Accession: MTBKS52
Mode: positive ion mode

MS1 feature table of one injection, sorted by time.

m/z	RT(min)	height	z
166.137	7.53	1.0e1	-
171.995	7.54	1.3e1	-
113.023	7.54	6.1e0	-
102.026	7.57	7.8e0	-
201.003	7.59	2.6e1	-
348.279	7.59	2.3e1	-
158.009	7.59	1.7e1	-
384.169	7.59	9.1e0	-
267.073	7.59	4.2e1	-
213.151	7.59	3.7e1	-
102.095	7.59	1.9e1	-
135.123	7.59	1.7e1	-
151.114	7.59	1.7e1	-
685.467	7.59	1.5e1	-
184.989	7.59	1.4e1	-
354.247	7.60	3.3e1	-
177.131	7.60	3.2e1	-
159.122	7.60	2.9e1	-
712.414	7.60	1.1e1	-
369.201	7.60	1.1e1	-
323.090	7.61	1.2e1	-
133.107	7.61	1.0e1	-
178.141	7.61	5.1e0	-
186.588	7.62	5.1e0	-
113.012	7.62	5.1e0	-
186.960	7.63	3.4e1	-
130.014	7.63	8.1e0	-
142.963	7.64	1.2e1	-
114.972	7.64	1.0e1	-
325.100	7.64	6.1e0	-
184.981	7.64	1.0e1	-
128.955	7.65	4.3e1	-
112.018	7.65	3.3e1	-
131.973	7.65	5.1e0	-
182.988	7.67	2.3e1	-
180.153	7.69	2.9e1	-
185.986	7.69	1.7e1	-
251.069	7.69	6.1e0	-
149.133	7.69	5.1e0	-
485.247	7.70	2.3e1	-
135.115	7.70	2.0e1	-
137.138	7.70	1.2e1	-
271.093	7.70	4.2e1	-
119.088	7.70	1.9e1	-
101.068	7.70	9.1e0	-
102.011	7.71	8.1e0	-
155.002	7.72	3.9e1	-
171.991	7.72	9.1e0	-
171.154	7.72	5.1e0	-
303.891	7.73	8.1e0	-
158.005	7.74	1.9e1	-
113.024	7.74	6.1e0	-
130.010	7.75	1.1e1	-
159.970	7.75	1.0e1	-
115.968	7.75	2.4e1	-
113.017	7.75	7.1e0	-
242.884	7.75	6.3e0	-
140.992	7.76	8.1e0	-
114.974	7.77	1.4e1	-
140.997	7.77	8.1e0	-
155.003	7.78	3.9e1	-
112.518	7.78	8.1e0	-
258.883	7.78	7.1e0	-
241.891	7.79	2.4e1	-
182.985	7.81	2.6e1	-
138.982	7.81	7.1e0	-
245.870	7.81	6.1e0	-
110.020	7.82	2.7e1	-
145.937	7.82	1.2e1	-
201.012	7.83	3.0e1	-
130.972	7.85	3.9e1	-
111.520	7.85	1.4e1	-
111.980	7.86	1.7e1	-
186.960	7.86	4.3e1	-
171.996	7.86	1.3e1	-
102.031	7.86	1.0e1	-
112.959	7.87	1.4e1	-
130.015	7.88	9.1e0	-
140.998	7.89	6.1e0	-
107.068	7.89	5.1e0	-
114.967	7.91	9.3e0	-
201.011	7.93	2.6e1	-
257.230	7.93	1.4e1	-
303.890	7.93	9.1e0	-
184.991	7.94	1.3e1	-
679.270	7.94	9.1e0	-
100.014	7.94	8.0e0	-
487.292	7.94	5.4e0	-
111.523	7.95	1.2e1	-
607.322	7.95	1.0e1	-
302.264	7.95	8.1e0	-
301.255	7.96	3.0e1	-
531.305	7.97	2.3e1	-
485.286	7.97	9.1e0	-
102.093	7.97	2.1e1	-
113.018	7.97	6.0e0	-
143.049	7.98	6.1e0	-
204.972	7.99	6.1e0	-
143.960	8.00	1.5e1	-
139.992	8.01	1.8e1	-
127.964	8.01	5.4e0	-
275.900	8.01	5.1e0	-
114.969	8.02	1.1e1	-
145.933	8.02	1.0e1	-
126.962	8.02	7.1e0	-
154.999	8.02	3.8e1	-
199.986	8.02	5.1e0	-
130.011	8.03	1.1e1	-
112.960	8.04	1.5e1	-
145.940	8.05	1.1e1	-
275.880	8.05	7.0e0	-
111.983	8.07	2.2e1	-
112.523	8.07	7.1e0	-
186.961	8.08	3.6e1	-
115.967	8.08	1.7e1	-
156.982	8.08	1.3e1	-
185.988	8.08	1.6e1	-
142.967	8.08	1.3e1	-
100.011	8.08	8.1e0	-
241.889	8.09	2.3e1	-
301.255	8.09	8.1e0	-
156.958	8.09	6.8e0	-
258.891	8.11	1.0e1	-
110.017	8.12	2.8e1	-
143.964	8.13	1.9e1	-
130.007	8.13	1.0e1	-
242.888	8.13	8.1e0	-
101.016	8.13	5.1e0	-
112.519	8.14	9.1e0	-
149.958	8.14	6.1e0	-
102.013	8.15	6.6e0	-
159.972	8.16	1.7e1	-
182.984	8.17	2.8e1	-
149.024	8.17	7.7e0	-
158.005	8.18	1.9e1	-
115.966	8.18	1.5e1	-
139.985	8.19	2.0e1	-
113.016	8.20	9.0e0	-
101.071	8.20	6.1e0	-
155.002	8.21	3.8e1	-
143.959	8.21	1.2e1	-
115.970	8.24	1.9e1	-
113.020	8.24	1.0e1	-
100.510	8.24	3.4e1	-
242.896	8.24	7.1e0	-
125.968	8.26	7.1e0	-
241.885	8.29	1.6e1	-
186.964	8.30	4.7e1	-
211.175	8.30	1.1e1	-
149.961	8.30	6.4e0	-
102.035	8.30	6.4e0	-
186.959	8.30	4.5e1	-
158.005	8.30	2.0e1	-
165.989	8.32	1.0e1	-
228.196	8.33	4.4e1	-
111.984	8.33	2.4e1	-
102.092	8.33	2.1e1	-
171.995	8.33	1.6e1	-
184.995	8.35	1.0e1	-
158.158	8.36	7.1e0	-
155.002	8.37	4.1e1	-
107.073	8.37	6.1e0	-
114.971	8.39	1.2e1	-
113.017	8.39	6.9e0	-
102.130	8.39	5.1e0	-
101.011	8.39	5.1e0	-
303.893	8.40	7.1e0	-
109.104	8.40	5.1e0	-
112.519	8.41	1.5e1	-
117.964	8.41	9.1e0	-
186.965	8.41	4.7e1	-
182.988	8.41	2.4e1	-
145.935	8.43	1.6e1	-
258.891	8.43	1.1e1	-
139.990	8.44	2.0e1	-
159.970	8.46	1.4e1	-
149.957	8.46	6.1e0	-
113.021	8.46	8.1e0	-
117.936	8.46	5.1e0	-
201.009	8.47	2.5e1	-
110.020	8.49	2.8e1	-
497.318	8.49	8.1e0	-
259.897	8.50	6.1e0	-
158.000	8.52	2.0e1	-
111.985	8.52	2.3e1	-
241.889	8.52	2.2e1	-
102.032	8.54	1.0e1	-
265.114	8.54	5.1e0	-
115.964	8.55	2.1e1	-
156.967	8.55	1.0e1	-
117.958	8.56	1.2e1	-
145.940	8.57	1.2e1	-
171.992	8.57	1.1e1	-
155.002	8.58	3.5e1	-
201.009	8.58	3.1e1	-
185.992	8.58	1.4e1	-
186.959	8.59	3.3e1	-
142.970	8.59	1.2e1	-
158.006	8.60	1.7e1	-
144.985	8.60	7.1e0	-
111.522	8.62	1.8e1	-
112.519	8.63	1.0e1	-
112.961	8.64	1.4e1	-
100.010	8.64	1.1e1	-
102.093	8.66	1.8e1	-
137.962	8.68	5.1e0	-
113.013	8.68	8.1e0	-
130.006	8.69	7.1e0	-
241.892	8.71	1.8e1	-
159.972	8.71	1.6e1	-
171.996	8.71	1.4e1	-
185.987	8.72	1.7e1	-
156.964	8.72	1.0e1	-
186.958	8.73	3.7e1	-
158.003	8.74	2.0e1	-
154.996	8.74	3.6e1	-
126.965	8.75	8.1e0	-
169.979	8.77	1.3e1	-
140.992	8.77	9.0e0	-
241.888	8.80	2.0e1	-
139.992	8.81	2.1e1	-
100.510	8.82	2.7e1	-
113.016	8.82	1.1e1	-
145.932	8.82	1.0e1	-
149.959	8.82	6.4e0	-
171.148	8.83	7.1e0	-
101.005	8.83	6.1e0	-
102.091	8.85	1.8e1	-
130.016	8.86	7.1e0	-
169.979	8.88	1.1e1	-
117.934	8.89	7.0e0	-
102.095	8.90	2.2e1	-
100.013	8.90	1.0e1	-
186.961	8.91	4.1e1	-
159.969	8.91	1.6e1	-
112.958	8.92	1.3e1	-
110.021	8.93	2.3e1	-
101.071	8.93	6.1e0	-
171.996	8.94	1.2e1	-
111.987	8.96	1.8e1	-
130.011	8.96	9.1e0	-
142.968	8.96	9.1e0	-
114.968	8.97	1.0e1	-
113.017	8.97	9.1e0	-
169.978	8.98	1.4e1	-
156.992	8.99	7.1e0	-
112.522	9.00	6.1e0	-
139.992	9.01	1.6e1	-
153.992	9.01	8.7e0	-
241.892	9.03	2.3e1	-
100.008	9.03	6.2e0	-
274.862	9.05	5.1e0	-
158.004	9.06	1.4e1	-
171.993	9.06	1.4e1	-
114.970	9.06	1.3e1	-
145.930	9.07	9.5e0	-
114.018	9.07	5.1e0	-
258.890	9.07	1.3e1	-
142.957	9.07	8.2e0	-
100.509	9.08	2.7e1	-
281.109	9.09	1.9e1	-
425.133	9.09	1.5e1	-
790.382	9.09	1.4e1	-
177.061	9.09	9.1e0	-
791.403	9.09	7.1e0	-
433.251	9.10	4.7e1	-
404.209	9.10	4.1e1	-
466.221	9.10	3.6e1	-
121.067	9.10	3.3e1	-
419.227	9.10	3.0e1	-
260.013	9.10	6.1e0	-
154.999	9.11	3.4e1	-
267.125	9.11	2.8e1	-
115.966	9.11	1.9e1	-
102.093	9.11	1.9e1	-
369.167	9.11	1.1e1	-
474.256	9.12	4.7e1	-
366.044	9.12	9.1e0	-
169.987	9.13	1.4e1	-
170.978	9.13	5.1e0	-
149.025	9.14	1.1e1	-
101.074	9.14	7.1e0	-
158.008	9.15	1.7e1	-
149.957	9.15	7.1e0	-
111.521	9.16	1.4e1	-
144.984	9.16	9.1e0	-
182.981	9.17	2.1e1	-
488.280	9.17	9.3e0	-
474.243	9.18	2.0e1	-
130.971	9.18	4.5e1	-
112.520	9.18	1.3e1	-
102.032	9.18	5.2e0	-
186.961	9.19	4.2e1	-
143.963	9.19	1.9e1	-
121.070	9.20	2.4e1	-
130.969	9.21	4.4e1	-
201.011	9.21	2.1e1	-
130.012	9.21	9.3e0	-
102.125	9.21	7.1e0	-
138.988	9.21	6.1e0	-
155.002	9.22	3.4e1	-
241.893	9.23	1.9e1	-
199.985	9.23	5.1e0	-
184.989	9.23	1.4e1	-
113.017	9.23	1.3e1	-
125.972	9.23	1.0e1	-
114.972	9.24	1.1e1	-
115.968	9.25	2.1e1	-
236.943	9.25	7.1e0	-
110.519	9.25	7.1e0	-
117.957	9.26	1.2e1	-
102.090	9.27	1.7e1	-
154.998	9.28	2.8e1	-
102.015	9.28	9.1e0	-
159.968	9.29	1.2e1	-
303.888	9.30	8.1e0	-
101.072	9.30	7.1e0	-
117.963	9.31	9.1e0	-
117.934	9.31	8.1e0	-
113.020	9.32	9.1e0	-
139.990	9.33	2.2e1	-
182.988	9.34	2.8e1	-
115.966	9.34	2.2e1	-
142.963	9.34	1.7e1	-
140.997	9.34	9.6e0	-
149.959	9.34	6.1e0	-
186.964	9.34	4.0e1	-
112.517	9.35	1.2e1	-
101.503	9.35	6.1e0	-
165.992	9.37	7.1e0	-
130.971	9.39	4.5e1	-
117.963	9.40	9.2e0	-
111.985	9.43	2.2e1	-
102.037	9.43	7.1e0	-
114.072	9.43	6.1e0	-
241.884	9.45	2.5e1	-
102.096	9.45	1.7e1	-
115.967	9.45	2.5e1	-
112.962	9.45	1.9e1	-
182.981	9.46	2.8e1	-
143.963	9.46	2.1e1	-
223.991	9.48	6.1e0	-
116.976	9.50	7.1e0	-
201.009	9.50	2.6e1	-
145.956	9.50	9.9e0	-
128.955	9.52	4.6e1	-
241.890	9.52	2.4e1	-
169.988	9.52	1.5e1	-
112.959	9.52	1.2e1	-
115.970	9.53	2.3e1	-
111.520	9.53	1.9e1	-
163.992	9.53	9.1e0	-
156.992	9.53	8.1e0	-
140.997	9.55	1.6e1	-
117.959	9.55	7.1e0	-
186.964	9.56	4.2e1	-
130.967	9.56	4.1e1	-
182.984	9.56	2.7e1	-
159.970	9.56	1.3e1	-
182.191	9.56	5.1e0	-
153.986	9.57	9.6e0	-
113.020	9.58	1.2e1	-
115.965	9.59	1.7e1	-
171.994	9.59	1.1e1	-
130.013	9.59	9.1e0	-
115.969	9.61	2.1e1	-
113.016	9.61	8.1e0	-
112.516	9.61	1.1e1	-
154.998	9.62	3.4e1	-
142.963	9.63	1.1e1	-
114.973	9.63	8.1e0	-
125.967	9.63	8.1e0	-
101.008	9.63	8.0e0	-
101.509	9.64	6.1e0	-
241.889	9.65	2.3e1	-
111.518	9.65	1.3e1	-
258.891	9.65	1.0e1	-
147.971	9.65	7.3e0	-
111.981	9.66	1.9e1	-
176.974	9.66	6.1e0	-
102.509	9.66	5.1e0	-
112.954	9.67	1.2e1	-
102.125	9.67	8.1e0	-
163.991	9.67	7.1e0	-
101.012	9.67	7.1e0	-
155.002	9.67	3.5e1	-
115.969	9.69	2.2e1	-
158.008	9.69	1.7e1	-
243.887	9.69	1.1e1	-
165.995	9.69	9.1e0	-
145.932	9.72	1.4e1	-
137.991	9.72	8.6e0	-
100.016	9.73	9.1e0	-
117.965	9.73	6.1e0	-
182.990	9.74	2.2e1	-
158.004	9.74	1.8e1	-
145.965	9.74	9.0e0	-
274.857	9.75	5.1e0	-
130.969	9.76	4.2e1	-
169.974	9.77	8.1e0	-
